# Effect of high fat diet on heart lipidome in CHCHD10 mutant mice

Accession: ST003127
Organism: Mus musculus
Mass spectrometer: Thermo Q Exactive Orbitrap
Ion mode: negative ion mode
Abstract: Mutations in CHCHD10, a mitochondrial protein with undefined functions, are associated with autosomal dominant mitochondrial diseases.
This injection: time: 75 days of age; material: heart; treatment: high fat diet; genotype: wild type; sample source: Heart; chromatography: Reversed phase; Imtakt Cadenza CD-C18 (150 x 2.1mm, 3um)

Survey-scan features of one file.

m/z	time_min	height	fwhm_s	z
1035.6245	20.89	1.3e5	13	1
906.6104	20.89	9.5e4	14	-
957.6064	20.89	7.8e4	15	1
1137.7375	20.89	7.2e4	11	1
1163.7524	20.91	5.2e5	19	1
822.5666	20.91	2.2e5	10	1
1218.7928	20.91	1.1e5	20	1
629.5489	20.93	5.2e5	8	1
886.6555	20.93	2.6e5	26	-
865.5716	20.93	9.9e4	13	-
839.5564	20.93	9.6e4	12	1
888.6606	20.93	6.7e4	13	-
843.5911	20.93	5.3e4	11	-
680.5443	20.93	4.8e4	6	-
1052.6144	20.95	6.9e4	15	-
1279.7361	20.95	5.7e4	24	1
890.5518	20.95	4.7e4	8	-
1211.7499	20.97	3.8e5	29	1
1241.7984	20.97	1.6e5	18	1
830.6067	20.97	1.3e5	8	-
769.6245	20.99	1.5e5	10	1
844.6512	20.99	1.4e5	19	-
1296.7276	20.99	6.5e4	17	1
1031.7346	20.99	4.9e4	19	-
692.5457	21.02	1.9e5	8	1
848.6185	21.02	8.8e4	6	-
578.5511	21.02	6.8e4	10	1
866.5915	21.02	6.7e4	24	-
798.6038	21.04	2.9e5	12	1
872.5811	21.04	1.3e5	10	1
857.5675	21.04	1.2e5	11	1
889.5702	21.04	7.0e4	11	1
737.5956	21.04	7.0e4	17	1
1024.7399	21.04	6.7e4	10	1
726.5820	21.04	6.3e4	10	1
1463.9611	21.04	5.9e4	21	1
908.5638	21.04	5.6e4	10	1
824.5782	21.04	5.1e4	11	1
946.6930	21.04	5.1e4	17	-
756.5888	21.06	4.0e5	20	1
673.5748	21.06	3.4e5	14	1
840.5764	21.06	2.0e5	10	1
814.5599	21.06	1.7e5	11	1
676.5898	21.06	1.5e5	17	1
646.5562	21.06	1.3e5	13	1
693.5801	21.06	1.2e5	20	1
831.5540	21.06	1.1e5	11	1
725.6066	21.06	9.0e4	10	1
708.6166	21.06	8.3e4	10	1
1036.7535	21.06	5.0e4	11	1
907.6951	21.06	5.0e4	14	1
835.5833	21.06	4.7e4	8	-
656.5848	21.08	3.3e5	12	1
743.6096	21.08	1.2e5	9	1
877.6857	21.08	6.0e4	7	-
1050.7542	21.08	5.0e4	12	1
822.6036	21.10	2.7e5	10	1
1203.7840	21.10	6.6e4	12	-
563.5520	21.10	6.5e4	10	-
882.5458	21.10	4.9e4	9	-
896.6770	21.10	4.8e4	12	-
860.6948	21.12	4.7e5	12	1
723.5366	21.12	3.1e5	10	1
1004.7274	21.12	2.3e5	11	1
1180.7960	21.12	1.0e5	10	1
928.6823	21.12	6.7e4	13	1
920.6785	21.12	5.6e4	7	1
1221.7732	21.12	5.4e4	11	1
640.5453	21.14	3.5e5	10	-
718.5631	21.14	7.7e4	12	-
742.5772	21.14	5.5e4	10	1
871.6633	21.16	1.7e5	10	1
603.5348	21.16	5.2e4	13	-
871.6944	21.18	2.9e5	11	1
763.6112	21.18	7.3e4	16	-
922.6596	21.18	6.9e4	8	1
792.5938	21.18	6.8e4	8	1
939.6835	21.18	5.3e4	17	-
612.5581	21.20	1.6e5	6	-
901.6636	21.20	1.5e5	8	1
850.6663	21.20	1.3e5	10	1
789.6264	21.20	5.6e4	13	1
719.5663	21.22	5.1e4	13	1
945.6926	21.22	5.0e4	7	-
877.7050	21.24	3.7e5	10	1
896.6441	21.24	2.0e5	10	1
856.6256	21.24	1.9e5	8	1
1015.6319	21.24	5.5e4	11	1
1032.6204	21.24	5.1e4	7	1
894.6973	21.24	4.8e4	8	1
782.6547	21.24	4.7e4	6	-
981.6532	21.26	3.4e5	11	1
818.6304	21.26	3.0e5	11	1
610.5427	21.26	1.6e5	18	1
998.6431	21.26	1.5e5	11	1
903.6368	21.26	1.5e5	11	1
947.6457	21.26	1.5e5	8	1
785.6507	21.26	1.4e5	12	1
1066.6292	21.26	7.2e4	11	1
975.6356	21.26	6.2e4	10	1
930.6552	21.28	3.6e5	11	1
920.6273	21.28	9.2e4	11	1
971.6234	21.28	8.2e4	11	1
235.9262	21.28	7.9e4	166	-
929.6387	21.28	7.5e4	12	-
997.6280	21.28	5.8e4	10	-
988.6137	21.28	5.3e4	11	-
986.7574	21.28	4.8e4	11	1
835.6499	21.32	4.4e5	11	1
1049.6408	21.32	1.2e5	11	1
632.8872	21.32	1.1e5	23	-
717.6015	21.32	6.2e4	10	1
922.6971	21.32	6.1e4	10	1
1055.7359	21.32	5.9e4	13	1
703.5696	21.32	5.3e4	8	1
830.6096	21.34	3.5e5	10	1
634.8827	21.34	2.6e5	19	1
627.5330	21.34	2.3e5	13	-
874.5969	21.34	2.2e5	10	1
1165.7687	21.34	2.0e5	24	1
942.5847	21.34	6.1e4	10	1
820.6469	21.36	3.5e5	11	1
891.5874	21.36	1.2e5	10	1
633.8864	21.36	1.2e5	20	-
893.6689	21.36	1.1e5	8	1
769.3539	21.36	9.5e4	6	-
962.6900	21.36	6.0e4	11	1
754.3588	21.36	6.0e4	11	1
602.8926	21.38	1.5e5	21	1
780.3743	21.42	1.0e5	10	1
600.8975	21.44	6.1e4	18	-
494.1066	21.44	5.2e4	19	-
1217.7988	21.46	2.7e5	16	1
1139.7533	21.46	1.7e5	11	1
1167.7748	21.46	7.2e4	18	-
492.1097	21.46	5.3e4	14	-
1018.7427	21.50	5.3e5	9	1
1035.7278	21.50	9.7e4	7	1
893.6023	21.50	6.1e4	9	-
407.1878	21.50	5.6e4	81	-
757.4052	21.50	5.2e4	9	-
1191.7838	21.52	5.3e5	22	1
752.5512	21.52	3.1e5	9	1
717.4327	21.52	2.1e5	11	1
779.6529	21.52	1.5e5	7	1
737.4908	21.52	1.4e5	11	1
753.4097	21.52	1.3e5	9	1
904.7459	21.52	8.9e4	9	1
1086.7295	21.52	8.1e4	8	1
783.6120	21.52	7.9e4	21	-
746.5156	21.52	7.4e4	17	1
876.6111	21.52	7.3e4	12	1
1243.8131	21.52	6.6e4	11	1
789.5224	21.52	6.3e4	6	-
932.7752	21.52	6.0e4	9	-
733.4964	21.52	5.9e4	7	1
805.4781	21.52	5.6e4	8	-
890.6787	21.52	5.5e4	13	-
973.7399	21.52	4.8e4	6	-
918.7612	21.54	1.0e5	8	1
396.1466	21.54	9.7e4	21	-
841.5703	21.54	9.3e4	9	1
805.5856	21.54	7.2e4	12	-
727.4622	21.54	6.9e4	11	1
1222.1209	21.54	6.1e4	5	1
771.4623	21.54	5.8e4	9	-
769.4643	21.54	5.7e4	12	-
1467.9801	21.54	5.2e4	24	-
497.1682	21.54	4.8e4	44	-
1001.7420	21.56	1.1e5	7	-
1000.7370	21.56	1.0e5	8	-
670.6003	21.56	6.2e4	11	-
644.5963	21.58	1.4e5	12	1
885.7077	21.60	3.4e5	11	1
888.6713	21.60	3.3e5	13	1
618.5812	21.60	2.6e5	11	1
863.6599	21.60	1.8e5	9	1
824.5808	21.60	1.3e5	9	1
1026.7537	21.60	1.1e5	11	1
798.5643	21.60	1.0e5	7	1
848.6959	21.60	8.9e4	8	-
815.5543	21.60	7.3e4	7	-
622.5787	21.60	7.1e4	8	-
763.5073	21.60	6.5e4	12	1
623.5780	21.60	6.1e4	8	-
745.4473	21.60	5.7e4	9	1
781.4244	21.60	4.9e4	4	-
872.6400	21.62	4.7e5	12	1
938.6873	21.62	1.8e5	9	1
1033.7481	21.62	1.6e5	14	1
686.5773	21.62	7.8e4	8	1
743.4475	21.62	7.7e4	9	-
891.6868	21.62	6.3e4	7	1
720.3713	21.62	5.2e4	8	-
902.6975	21.64	6.1e4	14	-
874.7009	21.66	1.8e5	8	1
1063.6562	21.66	1.5e5	12	1
1029.6474	21.66	8.4e4	15	-
1046.6338	21.66	8.1e4	15	1
805.6704	21.66	7.8e4	9	1
